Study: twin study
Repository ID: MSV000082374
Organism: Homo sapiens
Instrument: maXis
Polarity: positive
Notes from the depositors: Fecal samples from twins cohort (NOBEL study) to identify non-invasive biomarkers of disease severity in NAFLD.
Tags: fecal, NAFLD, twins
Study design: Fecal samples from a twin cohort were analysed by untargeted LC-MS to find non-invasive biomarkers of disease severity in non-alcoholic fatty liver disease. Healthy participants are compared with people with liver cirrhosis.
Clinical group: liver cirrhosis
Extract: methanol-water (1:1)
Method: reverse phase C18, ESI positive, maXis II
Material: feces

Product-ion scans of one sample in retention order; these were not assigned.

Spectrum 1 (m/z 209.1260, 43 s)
strong (>30%): 209.1271
medium (5-30%): 126.0185 136.1099 141.1022 144.0474 148.1154 162.0215 162.0526 174.9816 192.1079
weak (<5%): 136.0386 146.0586 204.0155

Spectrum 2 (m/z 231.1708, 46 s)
strong (>30%): 86.0951 231.1710
medium (5-30%): 84.0426 95.0481 116.0712 132.0498 147.1075 159.0895 164.0470 169.1057 171.1479 173.1173 185.1623 191.0662 192.0358 193.9869 196.0319 205.0553 213.1561 215.1165 218.1499 219.0500

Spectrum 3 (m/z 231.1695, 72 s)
strong (>30%): 231.1664
medium (5-30%): 81.0335 86.0933 97.0276 107.0485 109.0217 123.1173 130.0731 132.1021 143.1147 150.0806 155.0299 162.9944 176.0556 182.0882 185.0818 185.1641 193.9890 213.0775 216.1038
weak (<5%): 120.0439 163.0272

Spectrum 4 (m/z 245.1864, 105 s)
strong (>30%): 86.0954 245.1895
medium (5-30%): 84.0821 87.0985 129.0766 131.0897 132.0995 134.0095 141.0648 173.1222 182.0974 182.1601 198.0581 201.0994 201.1175 202.0952 213.0891 225.0462 229.0048 236.0689 242.1370 243.0773

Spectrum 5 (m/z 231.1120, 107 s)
strong (>30%): 158.0955 214.0868 231.1101
medium (5-30%): 84.0763 128.1115 130.0656 132.0814 143.0722 144.0747 146.0664 154.0661 156.0910 157.0873 159.0969 168.0941 170.0930 188.0663 196.0799 208.9588
weak (<5%): 137.0562 156.0377 175.1204

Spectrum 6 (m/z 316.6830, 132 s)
strong (>30%): 112.0887 116.0698 149.0609 150.0813 157.1126 159.1148 160.1192 185.1033 201.1156 216.1278 239.1457 275.1641 276.1703 290.1759 299.1728 299.6793 307.6808
medium (5-30%): 118.1029 127.0370 203.0813 264.1203 275.2066

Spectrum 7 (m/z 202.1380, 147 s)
strong (>30%): 125.0814 195.1106 196.1209 202.1393
medium (5-30%): 84.0786 110.0568 123.0893 124.0761 126.0897 132.0811 136.0991 140.0976 144.1031 157.0312 166.0840 168.1097 175.0867 177.0985 178.0847 180.1079 181.1002 193.0961

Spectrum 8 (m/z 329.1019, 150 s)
strong (>30%): 179.0318
medium (5-30%): 86.0952 173.1311 196.0847 197.0420 205.0495 327.1423 329.0995
weak (<5%): 112.0987 128.0692 159.0797 166.0833 180.0430 180.1038 183.0681 197.1263 199.0689 229.1647 250.1181 294.1978 318.6591

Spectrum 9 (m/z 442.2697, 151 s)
strong (>30%): 107.0493 206.1156 442.2725
medium (5-30%): 84.0817 88.0361 108.0474 112.1123 143.0778 164.0954 180.1021 206.1392 207.1204 210.0923 237.1559 241.1173 276.2074 295.2294 349.1237 357.1813 425.2448 440.1828 440.2266

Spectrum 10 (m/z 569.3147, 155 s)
strong (>30%): 569.3165
medium (5-30%): 84.0773 86.0964 100.0750 120.0783 142.0304 166.0486 177.1360 181.0478 184.0546 215.1217 231.0976 255.1098 259.0815 263.1068 280.0951 291.0936 300.0271 363.0612 479.1794 501.1346 567.3063

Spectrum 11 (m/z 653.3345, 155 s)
strong (>30%): 653.3367
weak (<5%): 116.0319 117.0366 124.0745 136.0501 148.0751 183.9946 201.1222 215.1378 259.1071 271.1129 287.1318 301.1221 303.1345 332.1220 347.1209 424.7281 552.5814 589.2690 602.2357 636.2954 650.3023

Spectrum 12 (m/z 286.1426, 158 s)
strong (>30%): 214.0882 286.1460
medium (5-30%): 107.0452 121.1004 132.0815 169.0807 169.1041 170.0975 171.1003 174.0246 183.0911 184.0742 189.0942 193.0867 196.0755 201.0502 215.1094 238.1354 243.0810 250.0735 258.1151 274.0536

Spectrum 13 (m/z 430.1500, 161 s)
strong (>30%): 165.0177 315.0861
medium (5-30%): 116.0675 166.0177 183.0307 316.0905
weak (<5%): 137.0609 141.0177

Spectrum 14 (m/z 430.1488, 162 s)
strong (>30%): 165.0174 315.0851
medium (5-30%): 116.0698 316.0903
weak (<5%): 166.0220 183.0303

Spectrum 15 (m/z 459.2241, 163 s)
strong (>30%): 180.1012 303.1698
medium (5-30%): 86.0978 121.0858 124.0757 131.1151 157.0607 165.0161 179.0349 181.1073 244.0994 246.1091 290.1010 304.1749 330.1131
weak (<5%): 89.1052 114.0904 138.1069 213.0738 233.1373 329.1006 334.1386

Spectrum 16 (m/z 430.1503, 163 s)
strong (>30%): 165.0171 166.0215 166.0857 304.1232 315.0905 428.2180
medium (5-30%): 124.0721 137.0384 171.1276 179.0301 179.0643 180.0982 215.1440 218.0752 260.1171 305.1232 314.1492 317.0903 325.1514 339.1353 427.2336 427.7356

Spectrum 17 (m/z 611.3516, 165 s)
strong (>30%): 86.0953 89.0586 111.0436 120.0503 133.0823 134.0907 177.1124 195.1154 212.1063 221.1300 234.1103 262.0775 263.1518 301.1627 343.1727 375.1644 435.1129 547.8813 590.3138 608.3206 608.8167 609.3153

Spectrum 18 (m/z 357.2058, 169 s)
strong (>30%): 357.2062
medium (5-30%): 84.0816 86.0942 93.0686 109.1061 120.0816 133.1021 137.0574 145.1005 166.0920 179.1126 187.1113 206.1288 222.0776 240.0573 269.1052 278.0935 279.1605 282.0786 289.1542 294.1227 355.2675

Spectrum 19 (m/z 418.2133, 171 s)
strong (>30%): 294.1351 418.2118
medium (5-30%): 120.0781 124.0746 132.0786 164.0869 166.0981 173.1172 208.1038 219.0923 220.1005 233.1014 234.1140 235.1172 249.1381 259.0894 295.1453 303.0835 310.6680 353.6763 355.1851 416.2231

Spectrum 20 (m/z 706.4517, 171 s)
strong (>30%): 706.4536
medium (5-30%): 398.3439
weak (<5%): 98.0940 147.1135 159.1192 178.1590 272.0948 343.1496 366.3241 380.3309 381.3359 384.1994 399.3487 560.3939 561.3983 562.3962 690.4208 703.3310 704.4453

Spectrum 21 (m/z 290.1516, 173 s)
strong (>30%): 166.0856
medium (5-30%): 81.0683 122.0262 167.0865 246.1276 290.1519
weak (<5%): 87.0452 106.0637 107.0828 108.0781 109.0606 113.0583 123.1167 132.0809 135.0413 140.0519 153.0214 163.0380 183.0872 200.0807 230.1351 273.1149

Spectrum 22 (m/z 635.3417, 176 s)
strong (>30%): 358.1518 387.1910 388.1929 511.2672
medium (5-30%): 223.1201 225.1008 226.1094 269.1239 299.1435 313.1520 333.1797 346.1906 348.2104 357.1416 359.1608 406.2179 464.2117 465.2193 510.2589 512.2705 589.3017 590.3001

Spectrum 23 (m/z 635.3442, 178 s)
strong (>30%): 387.1928
medium (5-30%): 198.1149 211.1194 225.1031 239.1181 269.1278 270.1369 299.1351 346.1855 348.2080 357.1375 358.1532 359.1542 359.1797 388.1980 392.1970 464.2152 467.2068 510.2624 511.2646 589.2910 590.3045

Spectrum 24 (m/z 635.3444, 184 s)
strong (>30%): 211.1226 223.1224 225.1000 346.1897 355.2617 358.1526 387.1883 429.2332 464.2153 589.3028 590.3089
medium (5-30%): 197.1039 271.1307 337.2570 344.1718 359.1520 411.2230 412.2294 419.7925 447.2473 465.2562 511.2800

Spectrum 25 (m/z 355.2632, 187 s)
strong (>30%): 355.2656
medium (5-30%): 81.0701 91.0520 95.0843 105.0674 107.0846 119.0835 121.0995 133.1010 143.0822 147.1171 148.1180 149.1290 159.1183 161.1376 199.1457 213.1637 215.1761 221.1597 255.2100 261.1873 321.2538

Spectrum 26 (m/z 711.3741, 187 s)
strong (>30%): 153.0172 303.0866
medium (5-30%): 177.0541 179.0319 301.0697 302.0720 304.0927 325.2546 353.2495 371.2586 389.2688 390.2785 407.2799 408.2827
weak (<5%): 213.1633 258.0486 286.0460 354.2516 372.2593

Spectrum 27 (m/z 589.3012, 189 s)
strong (>30%): 331.1676 333.1848 343.1664 344.1736 346.1981 348.2099 464.2166 465.2240 589.3028
medium (5-30%): 227.1351 269.1366 289.1215 316.1413 330.1593 332.1710 347.1891 392.1921 405.2076 406.2147 421.2399 463.2113 466.2281

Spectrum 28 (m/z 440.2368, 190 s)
strong (>30%): 124.0750 125.0823 440.2374
medium (5-30%): 110.0576 164.0683 210.1180 270.1350 283.1433 300.1522 314.1736 316.1631 343.1636 368.6878 369.1999 375.1971 377.6928 378.7015 390.2178 422.2272 431.2310 431.7284 434.2010

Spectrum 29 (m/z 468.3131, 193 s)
strong (>30%): 468.3132
medium (5-30%): 109.1013 131.0851 133.9814 162.1354 173.1363 189.1699 191.1435 194.1173 212.1449 225.1136 233.1372 239.1973 245.1470 261.1932 283.1589 323.1059 345.1587 386.7154 408.7442 431.3089 466.3965

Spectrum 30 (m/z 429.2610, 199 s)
strong (>30%): 427.2450 429.2617
medium (5-30%): 230.1159
weak (<5%): 126.0867 145.0981 153.1509 157.1007 183.1201 188.1603 309.9845 369.2396 390.7486

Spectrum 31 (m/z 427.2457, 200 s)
strong (>30%): 427.2471
medium (5-30%): 120.0794 126.0914 137.0603 145.0958 147.0790 149.0950 170.1012 185.1296 189.0702 197.1196 198.0697 200.1071 201.1644 254.1972 289.1604 297.1961 306.2235 345.1514 346.1383 385.1645 408.7456

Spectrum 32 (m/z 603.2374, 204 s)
strong (>30%): 328.0828 329.0893 330.0928 479.1574 603.2346
medium (5-30%): 132.0817 174.0897 177.0551 192.1039 228.0670 232.0968 255.0903 256.0971 294.0735 299.1395 311.0793 312.0815 406.1284 453.1679 478.1473 480.1649
weak (<5%): 172.0719

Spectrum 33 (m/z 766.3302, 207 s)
strong (>30%): 347.0973 383.0863 766.3322
medium (5-30%): 138.0937 190.0847 248.1265 305.0834 348.1103 369.0845 370.0923 384.0875 385.0974 734.3036 735.2900
weak (<5%): 224.1064 475.1718 475.1956 477.1356 507.1680 592.1941 681.2864 681.3299

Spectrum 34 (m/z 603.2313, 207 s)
strong (>30%): 202.0831 301.1536 328.0801 329.0902 330.0953 479.1510 480.1644 603.2310
medium (5-30%): 159.0672 165.0220 180.1012 192.1033 214.0863 216.1050 252.0677 299.1310 312.0817 316.0807 331.1003 406.1262 478.1516 481.1747

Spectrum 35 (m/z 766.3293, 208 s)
strong (>30%): 369.0787 383.0904 766.3342
medium (5-30%): 109.0655 152.0798 261.1216 303.1702 331.1087 346.1222 347.1082 347.1365 348.1174 382.0954 384.0945 445.7312 475.1722 507.1717 534.1561 536.1750 662.2752 680.2985 734.3058

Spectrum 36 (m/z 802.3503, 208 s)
strong (>30%): 362.1111 770.3322 771.3384 802.3583
medium (5-30%): 107.0862 117.0569 128.0654 135.0773 159.1190 163.1120 229.1186 293.1431 347.1052 363.1129 398.1283 428.1934 465.7238 487.3160 522.1905 525.6424 710.3104 772.3481

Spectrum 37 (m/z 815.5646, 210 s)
strong (>30%): 355.2626 371.2574 373.2730
medium (5-30%): 145.1003 213.1631 239.1781 245.1521 353.2461 356.2664 372.2610 374.2764
weak (<5%): 133.0999 159.1159 171.1159 185.1311 199.1469 254.2009 335.2374 337.2527 354.2498 389.2671

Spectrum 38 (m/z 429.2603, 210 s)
strong (>30%): 355.2621 356.2656 429.2587
medium (5-30%): 173.1320 185.1307 213.1614 239.1745 254.2016 374.2754 393.2088 411.2234 412.2245 427.2126
weak (<5%): 99.0432 147.1173 157.0996 227.1777 259.1674 303.1328 337.2535 409.2073 409.2407

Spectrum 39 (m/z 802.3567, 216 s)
strong (>30%): 362.1140 752.3207 770.3317 771.3356 784.3467 802.3555
medium (5-30%): 107.0849 123.0789 135.0807 149.0578 153.0902 346.0960 347.1035 348.1094 360.0977 361.1071 363.1164 753.3224 766.3380 772.3325 785.3510
weak (<5%): 754.3172

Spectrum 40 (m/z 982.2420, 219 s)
strong (>30%): 357.2790
medium (5-30%): 358.2833 375.2904
weak (<5%): 135.1163 147.1158 161.1311 195.1369 215.1797 247.1682 275.2014 339.2675 376.2940

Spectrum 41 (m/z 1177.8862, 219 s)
strong (>30%): 357.2787
medium (5-30%): 215.1790 358.2816 375.2886
weak (<5%): 135.1165 161.1318 175.1482 195.1381 201.1630 247.1690 275.1990 339.2689 376.2924 749.5690

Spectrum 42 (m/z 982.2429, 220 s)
strong (>30%): 357.2802
medium (5-30%): 107.0761 125.0961 133.0994 149.1332 181.1307 195.1414 196.0280 215.1743 217.2063 247.1730 281.1133 339.2695 358.2816 363.1160 371.2599 375.2895 376.3041 429.1184 540.7331 586.3058 749.5790

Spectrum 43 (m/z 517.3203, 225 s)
strong (>30%): 463.2898
medium (5-30%): 105.0676 120.0792 136.1103 147.1142 166.0793 174.1695 199.1470 213.1642 239.1772 303.1472 305.0689 333.1313 375.1923 383.3215 413.2505 447.2396 452.9247 463.2407 464.3005 465.2540 515.3570

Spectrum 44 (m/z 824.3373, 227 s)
strong (>30%): 351.1791 383.2015 820.5192 824.3395
medium (5-30%): 291.1551 323.1824 383.0823 429.2444 431.2829 432.2545 433.3301 449.2703 464.1259 465.1290 465.2330 465.2650 466.1386 466.2528 621.2645 630.2126 792.5378 821.5034

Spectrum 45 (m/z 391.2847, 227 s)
strong (>30%): 355.2634 391.2850
medium (5-30%): 145.1007 147.1158 159.1158 207.1371 247.1692 337.2528 338.2557 356.2669 373.2740 374.2746
weak (<5%): 107.0839 173.1299 175.1464 181.1222 187.1480 193.1209 199.1465 213.1647 227.1791 319.2401

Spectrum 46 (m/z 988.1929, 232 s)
strong (>30%): 355.2644 373.2766 391.2851 413.2667
medium (5-30%): 337.2521 338.2594 356.2662 374.2786 392.2890 414.2684 447.2397 803.5442 804.5457
weak (<5%): 159.1163 177.1294 199.1452 319.2423 415.2729 431.2786 597.4082 781.5734 805.5525

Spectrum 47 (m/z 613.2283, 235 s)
strong (>30%): 462.1312 613.2328
medium (5-30%): 168.0804 220.0532 239.1780 264.1642 284.0862 340.1561 358.0801 423.1068 435.1297 436.1544 456.1122 456.1389 463.1295 463.1734 472.1444 505.1479 547.7757 557.3383 570.1835 571.1840

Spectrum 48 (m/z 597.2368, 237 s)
strong (>30%): 597.2397
medium (5-30%): 115.0533 150.0071 170.0828 172.0643 203.1804 218.0423 236.1125 248.0995 250.1132 279.1150 306.1273 379.1810 423.3528 435.1175 440.2129 453.1212 455.0997 466.2000 527.1300 575.2396 585.3297

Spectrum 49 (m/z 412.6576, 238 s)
strong (>30%): 95.0857 180.0473 193.0465 213.0486 219.0425 220.0456 227.0461 228.0512 270.0672 279.0853 285.0765 314.1009 349.1566 360.1024 362.1139 367.1360 397.1427
medium (5-30%): 107.0861 209.0316 267.0884 291.0959 351.0646

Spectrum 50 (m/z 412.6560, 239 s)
strong (>30%): 183.0336 192.0430 212.0446 218.0442 219.0389 220.0394 227.0453 236.0498 242.0667 261.0703 270.0680 277.0587 279.0792 280.0811 321.0491 344.0989 360.0517 362.1105 367.1407 371.0995 397.1374 404.0526

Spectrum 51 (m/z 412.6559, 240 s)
strong (>30%): 220.0420 227.0460
medium (5-30%): 143.0004 190.0339 192.0434 219.0301 221.1047 228.0558 229.0687 233.0471 244.0762 261.0627 279.0766 285.0794 339.0516 361.1330 362.0938 367.1358 384.0664 396.6556 409.0872 410.0883

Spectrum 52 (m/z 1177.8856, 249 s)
strong (>30%): 357.2792
medium (5-30%): 358.2822 375.2891 785.5932 786.5968
weak (<5%): 161.1314 175.1476 195.1381 215.1801 247.1690 275.1997 339.2681 359.2828 376.2926

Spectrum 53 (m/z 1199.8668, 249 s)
strong (>30%): 415.2823
medium (5-30%): 357.2786 416.2872 433.2939 434.2978 449.2559 807.5764 808.3418 808.5757
weak (<5%): 358.2803 383.0892 431.2509 611.4309 809.3467

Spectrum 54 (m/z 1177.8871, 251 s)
strong (>30%): 357.2794
medium (5-30%): 358.2828 375.2891 785.5936
weak (<5%): 215.1799 275.2006 339.2681 359.2861 376.2917 786.5997

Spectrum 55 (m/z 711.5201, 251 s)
strong (>30%): 357.2793
medium (5-30%): 135.1168 149.1326 175.1486 215.1836 319.2244 339.2681 358.2808 375.2839
weak (<5%): 119.0844 121.1010 159.1160 161.1303 195.1371 201.1652 221.1519 229.1961 255.2094 261.1843 275.2031 301.2191 320.2278

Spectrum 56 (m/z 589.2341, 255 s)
strong (>30%): 185.0770 459.1648 589.2382
medium (5-30%): 113.0618 121.0425 122.0640 123.0686 128.0691 131.0723 147.0891 165.0693 174.0944 188.1127 214.0872 281.2320 323.1373 424.1968 425.1983 428.3238 443.1653 444.1676 480.1849

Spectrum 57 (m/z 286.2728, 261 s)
strong (>30%): 286.2768
medium (5-30%): 85.0810 113.0078 141.0669 166.1483 174.9623 185.0952 205.9166 247.1591 256.2669 262.1526 269.2769
weak (<5%): 215.0204 268.2526

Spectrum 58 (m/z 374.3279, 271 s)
strong (>30%): 255.2327 374.3238
medium (5-30%): 85.0972 95.0831 100.0427 120.0246 121.0288 129.0693 133.0475 140.9875 194.9580 202.1049 208.1412 226.9715 255.0574 255.1369 256.2368 281.2488 290.9867 330.1071 372.3193 372.3571

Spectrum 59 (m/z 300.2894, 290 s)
strong (>30%): 300.2903
medium (5-30%): 97.0603 107.0749 119.0936 163.1096 176.1537 177.1190 205.9215 247.2401 265.2532 270.2776 270.7074 271.2883 282.2760 283.2837 286.1404

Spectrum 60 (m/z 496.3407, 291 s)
strong (>30%): 104.1047 124.9991 184.0725 306.1306 380.2073 406.1823 496.3431
medium (5-30%): 86.0963 104.1267 107.0834 129.0703 162.0697 234.8669 241.8813 262.1038 302.1245 337.2005 338.1599 364.1505 388.9941 443.7062 459.3474

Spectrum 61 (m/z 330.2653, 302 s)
strong (>30%): 76.0378 312.2562 313.2615
medium (5-30%): 97.1017 107.0503 111.0783 121.0994 123.1142 219.2102 237.2227 238.2189 269.1283 270.2401 272.0927 307.0500 309.0671 310.3115 330.2612
weak (<5%): 84.0907 219.2414 266.2429 311.7752

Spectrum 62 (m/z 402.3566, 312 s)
strong (>30%): 283.2628 402.3584
medium (5-30%): 284.2659

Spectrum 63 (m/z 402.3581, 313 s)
strong (>30%): 283.2636 402.3586
medium (5-30%): 284.2669
